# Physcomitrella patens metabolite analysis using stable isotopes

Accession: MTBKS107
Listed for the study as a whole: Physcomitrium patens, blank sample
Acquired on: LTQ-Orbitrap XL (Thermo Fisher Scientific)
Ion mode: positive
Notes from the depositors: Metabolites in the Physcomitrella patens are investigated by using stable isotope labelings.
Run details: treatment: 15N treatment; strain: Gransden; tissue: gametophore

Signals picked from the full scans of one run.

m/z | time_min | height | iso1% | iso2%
377.251 | 13.15 | 2.3e5 | 18 | -
232.980 | 13.23 | 4.3e5 | - | -
284.134 | 13.35 | 4.0e5 | 11 | -
303.066 | 13.43 | 4.1e5 | 13 | -
189.089 | 13.52 | 2.2e5 | 8 | -
195.088 | 13.56 | 5.9e5 | - | -
291.183 | 13.56 | 5.7e5 | 14 | -
347.295 | 13.56 | 3.4e5 | 19 | -
223.086 | 13.60 | 2.6e5 | 10 | -
348.129 | 13.63 | 8.8e5 | 15 | 1
431.132 | 13.71 | 2.7e5 | 20 | -
314.145 | 13.75 | 5.2e5 | 11 | -
303.066 | 13.80 | 7.6e5 | 13 | 4
182.985 | 13.80 | 2.6e5 | 6 | -
189.637 | 13.91 | 3.0e5 | - | -
188.141 | 13.91 | 2.6e5 | 4 | 100
298.150 | 14.09 | 3.7e6 | 13 | 1
326.181 | 14.09 | 1.1e6 | 13 | 1
281.123 | 14.09 | 7.0e5 | 12 | 2
578.266 | 14.09 | 4.6e5 | 23 | 3
653.257 | 14.09 | 3.0e5 | 32 | 6
119.070 | 14.09 | 2.5e5 | 5 | -
190.136 | 14.12 | 1.0e6 | 2 | -
379.264 | 14.12 | 9.3e5 | 21 | 2
188.141 | 14.12 | 4.8e5 | 27 | -
375.276 | 14.12 | 4.5e5 | 22 | 64
189.637 | 14.12 | 4.3e5 | 13 | -
378.267 | 14.12 | 4.0e5 | - | -
189.138 | 14.12 | 3.2e5 | 19 | -
400.181 | 14.23 | 4.3e5 | 17 | -
372.150 | 14.23 | 2.2e5 | 15 | -
361.311 | 14.26 | 9.2e5 | 18 | 2
263.096 | 14.30 | 2.4e5 | 13 | -
328.160 | 14.33 | 5.9e5 | 13 | -
181.159 | 14.36 | 1.4e6 | 21 | -
165.146 | 14.36 | 1.4e6 | - | -
249.123 | 14.36 | 1.4e6 | 10 | 1
164.647 | 14.36 | 4.9e5 | - | -
180.660 | 14.36 | 3.3e5 | 20 | -
164.149 | 14.36 | 2.9e5 | 3 | -
180.162 | 14.36 | 2.5e5 | 21 | -
119.070 | 14.41 | 3.0e5 | 6 | -
298.150 | 14.44 | 1.9e6 | 12 | 2
326.181 | 14.47 | 3.5e5 | 13 | -
119.070 | 14.47 | 3.5e5 | 5 | -
329.284 | 14.55 | 6.1e6 | 17 | 1
165.146 | 14.55 | 5.0e6 | 17 | -
325.296 | 14.55 | 3.4e6 | 19 | 29
163.152 | 14.55 | 2.9e6 | 18 | -
328.287 | 14.55 | 2.1e6 | 3 | 51
164.647 | 14.55 | 1.8e6 | 2 | -
164.149 | 14.55 | 9.1e5 | 19 | -
326.294 | 14.55 | 4.5e5 | 18 | 37
163.650 | 14.55 | 3.4e5 | 12 | -
443.135 | 14.57 | 2.9e5 | 16 | 5
195.088 | 14.62 | 6.1e5 | - | -
182.985 | 14.62 | 2.2e5 | - | -
165.146 | 14.65 | 6.4e5 | - | -
361.256 | 14.85 | 5.2e5 | 21 | 5
370.134 | 14.85 | 4.5e5 | 13 | 2
181.132 | 14.88 | 2.9e5 | 19 | -
182.985 | 14.97 | 2.2e5 | - | -
383.168 | 15.04 | 2.0e6 | 15 | -
382.171 | 15.04 | 1.1e6 | - | -
322.163 | 15.07 | 8.3e5 | 14 | 1
321.166 | 15.07 | 7.8e5 | 13 | 15
276.108 | 15.07 | 5.5e5 | 12 | 11
277.105 | 15.07 | 5.5e5 | 11 | -
167.083 | 15.13 | 8.3e6 | 0 | -
120.081 | 15.13 | 3.3e5 | - | -
166.086 | 15.16 | 3.3e6 | 1 | 24
461.179 | 15.16 | 4.2e5 | 20 | -
312.129 | 15.18 | 8.4e5 | 11 | 1
393.279 | 15.21 | 1.9e6 | 26 | 2
197.143 | 15.21 | 1.7e6 | 25 | -
389.291 | 15.21 | 8.5e5 | - | -
392.283 | 15.21 | 7.7e5 | - | -
195.149 | 15.21 | 7.5e5 | 24 | -
196.645 | 15.21 | 6.7e5 | - | -
391.285 | 15.21 | 6.3e5 | - | -
196.146 | 15.21 | 5.2e5 | 20 | -
390.289 | 15.21 | 3.0e5 | - | -
195.648 | 15.21 | 2.6e5 | 26 | -
313.118 | 15.24 | 1.7e6 | 14 | 1
312.121 | 15.24 | 3.9e5 | 11 | 62
195.088 | 15.30 | 5.9e5 | - | -
172.155 | 15.38 | 7.3e5 | - | -
392.101 | 15.38 | 5.8e5 | 16 | 4
170.160 | 15.41 | 1.6e6 | - | -
171.658 | 15.43 | 3.1e5 | - | -
171.157 | 15.45 | 3.4e6 | 3 | -
171.655 | 15.48 | 6.0e6 | - | -
312.165 | 15.48 | 9.9e5 | 13 | -
172.154 | 15.50 | 2.2e7 | 17 | -
170.658 | 15.50 | 2.1e6 | 12 | -
213.151 | 15.50 | 4.3e5 | - | -
343.300 | 15.57 | 3.0e7 | 18 | 2
339.312 | 15.57 | 1.5e7 | 19 | 34
170.160 | 15.57 | 1.5e7 | 18 | -
342.303 | 15.57 | 9.4e6 | 3 | 59
171.655 | 15.57 | 9.1e6 | 0 | -
172.655 | 15.57 | 5.9e6 | - | -
171.157 | 15.57 | 5.3e6 | 15 | -
170.660 | 15.57 | 2.8e6 | 13 | -
340.309 | 15.57 | 2.2e6 | - | -
255.198 | 15.57 | 6.0e5 | 14 | -
283.229 | 15.57 | 5.6e5 | 17 | -
213.151 | 15.57 | 5.5e5 | 15 | -
173.157 | 15.57 | 5.0e5 | - | -
252.207 | 15.57 | 3.3e5 | 17 | 48
280.238 | 15.57 | 3.1e5 | 15 | 54
210.160 | 15.57 | 2.5e5 | 16 | 56
172.158 | 15.57 | 2.5e5 | 15 | -
170.160 | 15.61 | 8.0e6 | 33 | -
197.143 | 15.64 | 1.2e6 | 27 | -
196.645 | 15.64 | 5.5e5 | 29 | -
197.143 | 15.66 | 1.4e6 | 24 | -
393.279 | 15.66 | 9.7e5 | 22 | 2
195.149 | 15.66 | 6.2e5 | 23 | -
389.291 | 15.66 | 4.1e5 | - | -
391.285 | 15.66 | 3.8e5 | - | -
392.282 | 15.66 | 3.8e5 | - | -
195.648 | 15.66 | 2.5e5 | - | -
195.088 | 15.68 | 5.9e5 | - | -
196.645 | 15.68 | 4.9e5 | 32 | -
196.146 | 15.68 | 4.4e5 | - | -
171.656 | 15.81 | 1.4e6 | - | -
754.288 | 15.81 | 2.7e5 | 23 | 58
757.279 | 15.81 | 2.5e5 | 41 | 9
392.101 | 15.95 | 8.2e6 | 16 | 4
462.161 | 15.95 | 7.7e5 | 21 | 2
195.088 | 16.01 | 5.8e5 | - | -
332.134 | 16.09 | 7.4e5 | 15 | -
401.147 | 16.17 | 5.0e5 | 19 | -
325.186 | 16.29 | 3.2e5 | 16 | -
181.141 | 16.29 | 2.4e5 | 4 | -
180.144 | 16.32 | 8.2e5 | 6 | 1
182.640 | 16.32 | 4.1e5 | - | -
182.138 | 16.37 | 4.0e6 | 24 | -
361.275 | 16.37 | 1.6e6 | - | -
363.269 | 16.40 | 5.8e6 | 20 | 2
359.281 | 16.40 | 2.6e6 | - | -
362.272 | 16.40 | 2.2e6 | 2 | 53
180.144 | 16.40 | 2.0e6 | 31 | -
181.640 | 16.40 | 1.8e6 | 3 | -
181.141 | 16.40 | 1.3e6 | 23 | -
360.278 | 16.40 | 9.2e5 | - | -
182.138 | 16.42 | 4.7e6 | 21 | -
180.643 | 16.42 | 7.4e5 | 2 | 7
476.188 | 16.47 | 4.2e5 | 20 | 37
521.246 | 16.47 | 3.9e5 | 20 | 36
479.179 | 16.47 | 3.0e5 | 22 | -
524.237 | 16.47 | 2.7e5 | 21 | -
384.150 | 16.54 | 3.5e5 | 16 | 2
353.144 | 16.54 | 2.5e5 | 14 | -
195.088 | 16.58 | 5.8e5 | - | -
342.176 | 16.75 | 1.1e6 | 13 | 1
311.175 | 16.75 | 3.3e5 | 16 | -
419.124 | 16.79 | 2.7e5 | - | -
384.150 | 16.87 | 1.1e6 | 15 | 2
367.124 | 16.87 | 5.6e5 | 15 | 2
412.181 | 16.87 | 3.8e5 | 16 | -
263.138 | 16.98 | 4.5e6 | 12 | 1
262.142 | 16.98 | 4.8e5 | - | -
195.088 | 17.02 | 5.9e5 | - | -
384.150 | 17.10 | 9.8e5 | - | -
395.241 | 17.10 | 2.9e5 | 21 | -
349.113 | 17.10 | 2.2e5 | 17 | -
363.269 | 17.13 | 3.9e5 | 22 | -
359.281 | 17.13 | 2.6e5 | 21 | 35
182.138 | 17.13 | 2.6e5 | 24 | -
343.102 | 17.18 | 7.7e5 | 16 | -
469.169 | 17.28 | 1.7e6 | 19 | 3
468.171 | 17.28 | 3.7e5 | - | -
411.186 | 17.34 | 7.1e5 | 20 | 3
428.213 | 17.34 | 2.9e5 | 22 | -
189.146 | 17.36 | 9.3e6 | 21 | -
377.285 | 17.36 | 9.2e6 | 21 | 2
373.296 | 17.36 | 3.5e6 | - | -
187.152 | 17.36 | 3.5e6 | 23 | -
376.288 | 17.36 | 3.1e6 | 3 | 64
188.647 | 17.36 | 3.1e6 | - | -
188.149 | 17.36 | 2.2e6 | 19 | -
189.647 | 17.36 | 2.1e6 | 1 | -
375.290 | 17.36 | 2.1e6 | - | -
187.651 | 17.36 | 1.2e6 | 3 | 1
374.294 | 17.36 | 1.1e6 | - | -
263.138 | 17.52 | 4.5e6 | 12 | 1
262.142 | 17.52 | 4.9e5 | 14 | 107
188.071 | 17.54 | 1.5e6 | 12 | 10
205.097 | 17.57 | 5.8e6 | 7 | 94
206.094 | 17.57 | 2.7e6 | 1 | 24
189.068 | 17.57 | 1.1e6 | 14 | -
206.100 | 17.57 | 6.9e5 | 3 | 94
377.285 | 17.59 | 6.6e6 | 21 | 2
189.146 | 17.59 | 5.4e6 | 22 | -
373.296 | 17.59 | 2.4e6 | 22 | 70
376.288 | 17.59 | 2.4e6 | 4 | 61
187.152 | 17.59 | 2.0e6 | 24 | -
188.647 | 17.59 | 1.9e6 | 3 | -
374.294 | 17.59 | 9.4e5 | - | -
188.149 | 17.61 | 1.4e6 | 24 | -
187.650 | 17.61 | 7.9e5 | 21 | -
135.102 | 17.61 | 2.3e5 | 9 | -
325.191 | 17.76 | 4.2e5 | 17 | -
299.076 | 17.97 | 2.8e5 | 13 | -
462.161 | 18.01 | 1.9e6 | 20 | 2
316.212 | 18.01 | 4.1e5 | 17 | -
411.186 | 18.01 | 3.1e5 | 17 | -
450.125 | 18.09 | 2.8e5 | 17 | -
548.161 | 18.13 | 6.6e5 | 23 | 4
360.129 | 18.25 | 7.3e5 | 15 | -
299.076 | 18.25 | 3.9e5 | 13 | -
163.039 | 18.25 | 3.6e5 | 10 | -
195.088 | 18.33 | 5.9e5 | - | -
297.123 | 18.40 | 2.7e6 | 16 | 1
296.126 | 18.40 | 6.0e5 | 6 | 72
456.244 | 18.40 | 2.8e5 | 19 | -
411.186 | 18.44 | 1.8e6 | 19 | 2
390.139 | 18.47 | 2.2e6 | 18 | 2
277.191 | 18.47 | 1.5e6 | 13 | 1
275.197 | 18.47 | 6.9e5 | 13 | 9
276.194 | 18.47 | 3.9e5 | 16 | 49
355.102 | 18.47 | 2.3e5 | 17 | -
344.134 | 18.66 | 1.1e6 | 15 | -
379.148 | 18.70 | 3.0e5 | 36 | -
381.142 | 18.70 | 2.3e5 | 39 | -
209.150 | 18.80 | 1.7e6 | 24 | -
417.293 | 18.80 | 1.3e6 | 26 | 3
206.657 | 18.80 | 1.1e6 | 25 | -
412.307 | 18.80 | 8.9e5 | 25 | 23
208.651 | 18.80 | 6.5e5 | - | -
416.296 | 18.80 | 5.6e5 | - | -
208.153 | 18.80 | 4.3e5 | 20 | -
415.299 | 18.80 | 4.0e5 | - | -
207.654 | 18.80 | 2.3e5 | 27 | -
230.152 | 18.86 | 3.6e5 | 11 | -
387.145 | 18.86 | 2.2e5 | 36 | -
299.152 | 18.94 | 7.5e5 | 16 | -
296.161 | 18.94 | 2.6e5 | 17 | 90
370.142 | 18.94 | 2.4e5 | 43 | -
428.176 | 18.98 | 4.7e5 | 18 | -
339.206 | 19.01 | 4.0e5 | 19 | -
155.154 | 19.05 | 2.1e6 | 9 | -
548.161 | 19.12 | 2.7e5 | 25 | -
379.148 | 19.16 | 4.1e5 | 36 | -
381.142 | 19.16 | 3.4e5 | 42 | -
316.212 | 19.20 | 4.8e5 | 18 | -
374.145 | 19.20 | 4.6e5 | 18 | -
761.276 | 19.20 | 3.3e5 | 42 | 9
757.288 | 19.20 | 3.2e5 | 37 | 13
195.088 | 19.24 | 5.8e5 | - | -
195.088 | 19.41 | 5.7e5 | - | -
275.211 | 19.49 | 6.0e5 | 16 | -
273.217 | 19.49 | 2.4e5 | 15 | 8
337.131 | 19.69 | 1.7e6 | 16 | -
404.155 | 19.69 | 5.0e5 | 19 | -
336.134 | 19.69 | 4.5e5 | - | -
335.137 | 19.69 | 3.1e5 | 18 | -
195.088 | 19.85 | 6.0e5 | - | -
574.271 | 19.85 | 2.4e5 | 27 | -
548.161 | 19.89 | 1.1e6 | 24 | 4
531.135 | 19.89 | 3.4e5 | 25 | 3
379.148 | 19.89 | 2.6e5 | 42 | -
381.142 | 19.89 | 2.3e5 | 40 | -
465.179 | 19.97 | 2.5e5 | 22 | 12
275.211 | 20.09 | 2.1e7 | 15 | 1
273.217 | 20.09 | 3.2e6 | 13 | 5
274.214 | 20.09 | 3.0e6 | 4 | 101
549.416 | 20.09 | 3.4e5 | 30 | -
761.276 | 20.14 | 3.3e5 | 37 | 8
757.288 | 20.14 | 2.8e5 | 39 | 14
195.088 | 20.21 | 6.1e5 | - | -
340.197 | 20.29 | 2.4e5 | 15 | -
385.152 | 20.40 | 1.5e6 | 18 | 1
382.161 | 20.40 | 3.0e5 | 19 | 101
390.139 | 20.52 | 6.1e5 | 18 | -
307.183 | 20.72 | 7.8e5 | 14 | 6
275.211 | 20.72 | 6.0e5 | 14 | -
492.244 | 20.75 | 3.6e5 | 22 | -
521.208 | 20.84 | 3.1e5 | 23 | 4
340.160 | 20.88 | 9.0e5 | 15 | -
410.202 | 20.88 | 8.7e5 | 18 | 1
393.176 | 20.88 | 3.7e5 | 18 | 2
375.165 | 20.88 | 2.9e5 | 20 | -
430.135 | 20.91 | 6.4e5 | 20 | 1
413.108 | 20.91 | 2.2e5 | 23 | -
289.227 | 20.98 | 5.8e6 | 15 | 1
287.233 | 20.98 | 2.2e6 | 15 | 4
288.230 | 20.98 | 9.2e5 | 5 | 96
309.196 | 21.00 | 5.3e5 | 17 | -
360.129 | 21.07 | 5.8e5 | 16 | -
429.176 | 21.07 | 2.5e5 | 21 | -
395.209 | 21.23 | 6.6e5 | 22 | -
195.088 | 21.23 | 6.2e5 | - | -
384.187 | 21.27 | 5.4e5 | 16 | -
412.218 | 21.27 | 3.5e5 | 18 | -
195.088 | 21.43 | 6.1e5 | - | -
490.228 | 21.57 | 2.0e6 | 20 | 2
189.127 | 21.57 | 3.0e5 | 15 | -
455.191 | 21.57 | 2.3e5 | 24 | -
352.160 | 21.60 | 2.9e5 | 14 | -
577.447 | 21.62 | 1.5e6 | 31 | 6
575.453 | 21.62 | 6.1e5 | - | -
576.449 | 21.62 | 4.1e5 | - | -
289.227 | 21.65 | 6.5e7 | 16 | 1
287.233 | 21.65 | 1.3e7 | 13 | 5
288.230 | 21.65 | 1.0e7 | 6 | 102
360.129 | 21.69 | 7.4e6 | 16 | 1
702.224 | 21.69 | 1.2e6 | 33 | 8
438.048 | 21.69 | 5.5e5 | 19 | -
739.117 | 21.69 | 3.3e5 | 25 | 7
591.156 | 21.69 | 3.2e5 | 24 | -
497.114 | 21.69 | 2.3e5 | 20 | -
253.084 | 21.69 | 2.3e5 | 12 | -
277.141 | 21.71 | 1.4e6 | 13 | -
221.079 | 21.71 | 3.6e5 | 10 | -
276.144 | 21.71 | 2.2e5 | 14 | 81
433.171 | 21.79 | 2.4e5 | 30 | -
195.088 | 21.88 | 6.0e5 | - | -
188.128 | 21.88 | 3.1e5 | 11 | -
233.186 | 21.88 | 3.0e5 | 11 | -
349.204 | 21.99 | 1.5e6 | 20 | 1
346.213 | 21.99 | 6.3e5 | 20 | 78
347.210 | 21.99 | 3.3e5 | 14 | -
625.244 | 22.02 | 6.0e5 | 36 | 8
621.256 | 22.06 | 4.3e5 | 33 | 6
426.197 | 22.09 | 2.4e6 | 18 | 2
391.160 | 22.09 | 8.0e5 | 17 | -
373.149 | 22.09 | 3.0e5 | 14 | 11
463.090 | 22.09 | 2.6e5 | 19 | -
454.229 | 22.09 | 2.2e5 | 18 | -
456.244 | 22.17 | 6.5e5 | 20 | -
428.213 | 22.17 | 3.4e5 | 17 | -
395.191 | 22.31 | 7.7e6 | 20 | 2
412.218 | 22.31 | 7.1e6 | 19 | 2
377.180 | 22.31 | 5.4e6 | 18 | 1
806.402 | 22.31 | 1.9e6 | 39 | 11
789.375 | 22.31 | 1.5e6 | 37 | 9
440.249 | 22.31 | 1.4e6 | 20 | 2
449.111 | 22.31 | 8.4e5 | 19 | 3
359.170 | 22.31 | 5.6e5 | 20 | -
231.050 | 22.31 | 3.4e5 | 9 | -
843.295 | 22.31 | 2.6e5 | 34 | 9
323.211 | 22.45 | 7.7e5 | 18 | -
322.214 | 22.45 | 2.5e5 | 17 | 57
393.176 | 22.57 | 2.8e5 | 17 | 11
438.234 | 22.57 | 2.4e5 | 20 | -
395.191 | 22.65 | 4.6e6 | 18 | 2
377.181 | 22.65 | 9.5e5 | 21 | -
440.249 | 22.65 | 7.9e5 | 20 | 2
449.111 | 22.65 | 2.5e5 | 18 | -
323.211 | 22.76 | 3.2e5 | 18 | -
384.187 | 22.80 | 2.8e5 | 15 | -
291.157 | 22.84 | 1.2e6 | 15 | 1
410.202 | 22.91 | 3.2e6 | 19 | 2
393.175 | 22.91 | 2.9e6 | 19 | 1
438.233 | 22.91 | 2.1e6 | 22 | 2
447.095 | 22.91 | 2.6e5 | - | -
651.266 | 23.09 | 3.0e5 | 37 | 6
393.176 | 23.13 | 3.0e6 | 18 | 1
410.202 | 23.13 | 2.9e6 | 19 | 1
438.234 | 23.13 | 1.9e6 | 20 | 2
363.219 | 23.23 | 5.0e6 | 21 | 2
360.228 | 23.23 | 1.4e6 | - | -
362.222 | 23.23 | 1.2e6 | 4 | 85
361.226 | 23.23 | 1.1e6 | - | -
379.214 | 23.26 | 2.7e5 | 20 | -
395.191 | 23.29 | 2.0e6 | 19 | 1
377.181 | 23.29 | 4.6e5 | 16 | -
412.218 | 23.29 | 2.5e5 | 17 | -
450.197 | 23.36 | 4.0e5 | 21 | -
195.088 | 23.47 | 6.4e5 | - | -
457.207 | 23.47 | 2.2e5 | 19 | -
183.186 | 23.50 | 5.7e6 | 12 | -
635.271 | 23.50 | 4.5e6 | 34 | 7
639.260 | 23.50 | 4.2e6 | 33 | 6
638.262 | 23.50 | 1.0e6 | - | -
1126.030 | 23.52 | 1.4e6 | 17 | 6
1125.631 | 23.52 | 1.4e6 | 55 | 5
1125.831 | 23.52 | 1.3e6 | 34 | 5
1126.230 | 23.52 | 1.3e6 | 11 | 6
1125.233 | 23.52 | 8.5e5 | - | -
1124.834 | 23.52 | 5.2e5 | - | -
1124.634 | 23.52 | 3.6e5 | - | -
1124.435 | 23.52 | 2.9e5 | - | -
1125.432 | 23.55 | 1.1e6 | 96 | 7
1125.033 | 23.55 | 7.0e5 | - | -
655.254 | 23.55 | 5.5e5 | 33 | 6
651.266 | 23.58 | 8.0e5 | 34 | 7
186.956 | 23.58 | 5.0e5 | - | -
158.961 | 23.58 | 4.0e5 | - | -
172.133 | 23.61 | 3.4e5 | - | -
490.229 | 23.72 | 2.6e6 | 25 | 3
473.202 | 23.72 | 1.1e6 | 21 | 3
207.138 | 23.72 | 7.6e5 | 13 | -
217.191 | 23.72 | 3.2e5 | 12 | -
225.149 | 23.72 | 3.2e5 | 15 | -
518.260 | 23.72 | 3.0e5 | 24 | -
182.190 | 23.75 | 2.0e6 | 21 | 1
